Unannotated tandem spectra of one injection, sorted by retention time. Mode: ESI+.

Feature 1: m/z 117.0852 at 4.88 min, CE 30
75.0633  2; 89.0901  10;
107.1008  1; 117.0852  100

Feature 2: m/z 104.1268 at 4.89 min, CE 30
58.0655  8; 59.0733  4;
60.0811  100

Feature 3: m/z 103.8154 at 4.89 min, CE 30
58.0655  8; 60.0811  100

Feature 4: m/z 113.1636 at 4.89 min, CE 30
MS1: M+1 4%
69.1375  25; 113.1636  100

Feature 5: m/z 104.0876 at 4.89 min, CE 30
58.0655  10; 60.0811  100

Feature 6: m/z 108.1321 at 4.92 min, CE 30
58.0654  1; 60.0811  11;
61.0873  7; 108.1322  100

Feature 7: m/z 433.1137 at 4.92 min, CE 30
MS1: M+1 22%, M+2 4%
287.0553  100

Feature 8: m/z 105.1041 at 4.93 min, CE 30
58.0655  5; 59.0688  5;
60.0811  71; 61.0844  100

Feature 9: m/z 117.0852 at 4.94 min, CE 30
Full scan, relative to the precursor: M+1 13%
59.0495  3; 74.1084  1;
89.0902  8; 107.1005  3;
117.0852  100

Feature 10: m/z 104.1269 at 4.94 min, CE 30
58.0655  7; 60.0811  100

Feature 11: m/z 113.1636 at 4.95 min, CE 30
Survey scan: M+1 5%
66.1155  1; 69.1375  24;
113.1636  100

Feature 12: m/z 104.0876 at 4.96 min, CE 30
58.0655  9; 60.0811  100

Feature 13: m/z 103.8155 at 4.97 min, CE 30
58.0655  8; 60.0811  100

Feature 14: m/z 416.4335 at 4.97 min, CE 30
82.9912  16; 119.0857  100;
120.0889  39; 146.9220  15

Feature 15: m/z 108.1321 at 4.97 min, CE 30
58.0654  2; 60.0811  12;
61.0874  8; 108.1322  100

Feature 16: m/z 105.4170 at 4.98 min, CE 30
58.0655  6; 59.0689  8;
60.0811  72; 61.0844  100

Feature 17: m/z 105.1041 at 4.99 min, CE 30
58.0655  5; 59.0688  8;
60.0811  74; 61.0844  100

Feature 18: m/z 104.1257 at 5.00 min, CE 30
58.0654  9; 60.0811  100

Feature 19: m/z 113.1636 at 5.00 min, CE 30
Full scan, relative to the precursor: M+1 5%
66.1156  1; 69.1374  25;
113.1636  100

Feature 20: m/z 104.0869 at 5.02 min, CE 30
58.0655  9; 60.0811  100

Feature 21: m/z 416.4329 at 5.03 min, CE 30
54.8710  15; 64.9344  15;
65.6956  16; 67.8046  16;
110.7094  16; 119.0854  100;
120.0887  25

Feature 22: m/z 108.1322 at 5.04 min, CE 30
58.0656  2; 59.0734  1;
60.0811  11; 61.0873  7;
108.1322  100

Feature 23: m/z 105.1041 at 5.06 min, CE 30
58.0655  6; 59.0689  7;
60.0811  68; 61.0844  100

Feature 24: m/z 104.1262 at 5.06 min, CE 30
58.0654  9; 60.0811  100

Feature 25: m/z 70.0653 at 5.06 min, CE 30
68.0496  2; 70.0652  100

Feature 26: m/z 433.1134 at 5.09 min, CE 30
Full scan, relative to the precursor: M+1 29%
287.0552  100

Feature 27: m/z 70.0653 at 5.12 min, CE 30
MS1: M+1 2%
68.0497  2; 70.0653  100

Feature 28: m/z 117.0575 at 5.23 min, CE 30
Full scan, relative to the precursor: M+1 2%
59.0495  1; 66.0467  2;
89.0389  1; 90.0466  7;
117.0575  100

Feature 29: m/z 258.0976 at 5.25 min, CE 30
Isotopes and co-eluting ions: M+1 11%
96.0445  100

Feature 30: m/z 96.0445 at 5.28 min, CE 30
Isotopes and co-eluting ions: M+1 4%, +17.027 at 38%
68.0497  4; 96.0445  100

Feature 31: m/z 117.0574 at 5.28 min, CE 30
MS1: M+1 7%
59.0496  1; 66.0465  2;
89.0385  1; 90.0465  7;
117.0575  100

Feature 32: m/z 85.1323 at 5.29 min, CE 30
66.1156  52; 68.1296  100;
85.1323  45

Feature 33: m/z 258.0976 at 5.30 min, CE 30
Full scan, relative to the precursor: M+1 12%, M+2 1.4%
96.0445  100

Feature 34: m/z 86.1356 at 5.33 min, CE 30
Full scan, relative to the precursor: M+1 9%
58.0654  100; 69.0701  27;
79.0492  26

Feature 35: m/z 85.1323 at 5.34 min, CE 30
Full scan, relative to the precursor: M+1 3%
66.1156  54; 68.1296  100;
85.1323  46

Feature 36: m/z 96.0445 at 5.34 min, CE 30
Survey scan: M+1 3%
68.0497  4; 96.0445  100

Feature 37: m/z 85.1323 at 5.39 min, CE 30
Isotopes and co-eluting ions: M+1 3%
66.1156  57; 68.1296  100;
85.1323  48

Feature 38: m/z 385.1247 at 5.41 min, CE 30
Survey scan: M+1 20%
58.2340  19; 75.9436  18;
179.1103  100; 194.6436  20;
220.4160  28; 385.1260  37

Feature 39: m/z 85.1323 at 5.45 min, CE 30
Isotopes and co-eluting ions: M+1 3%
55.0184  15; 57.0338  100;
59.9632  7; 68.0498  12

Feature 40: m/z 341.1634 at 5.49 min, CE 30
97.1013  4; 119.0493  12;
147.0443  15; 161.0996  3;
175.0393  56; 179.1102  15;
207.0655  100

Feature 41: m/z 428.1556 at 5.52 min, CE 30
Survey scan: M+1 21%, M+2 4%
88.0758  100

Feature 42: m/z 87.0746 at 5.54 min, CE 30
70.0653  100

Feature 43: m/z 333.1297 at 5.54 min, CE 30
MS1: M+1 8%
59.0607  100

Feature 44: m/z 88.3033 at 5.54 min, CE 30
70.0653  100

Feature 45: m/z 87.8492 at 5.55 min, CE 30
70.0653  100

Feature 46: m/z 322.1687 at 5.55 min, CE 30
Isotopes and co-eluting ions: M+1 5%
88.0758  100; 189.0945  5;
235.0999  8

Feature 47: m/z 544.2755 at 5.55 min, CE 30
88.0758  100

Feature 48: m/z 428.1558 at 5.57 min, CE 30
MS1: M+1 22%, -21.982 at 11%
88.0758  100

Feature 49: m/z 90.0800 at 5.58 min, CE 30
70.0653  32; 72.0658  2;
72.0719  11; 72.0809  6;
90.0804  100

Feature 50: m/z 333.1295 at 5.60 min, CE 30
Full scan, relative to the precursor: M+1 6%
59.0607  100

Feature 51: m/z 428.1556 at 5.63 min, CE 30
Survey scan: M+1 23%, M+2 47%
88.0758  100; 161.0632  8;
179.0738  6

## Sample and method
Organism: Arabidopsis thaliana
Instrument: Thermo Q Exactive HF hybrid Orbitrap
Run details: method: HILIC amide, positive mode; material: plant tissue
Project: Arabidopsis Nit1 knockout metabolomics
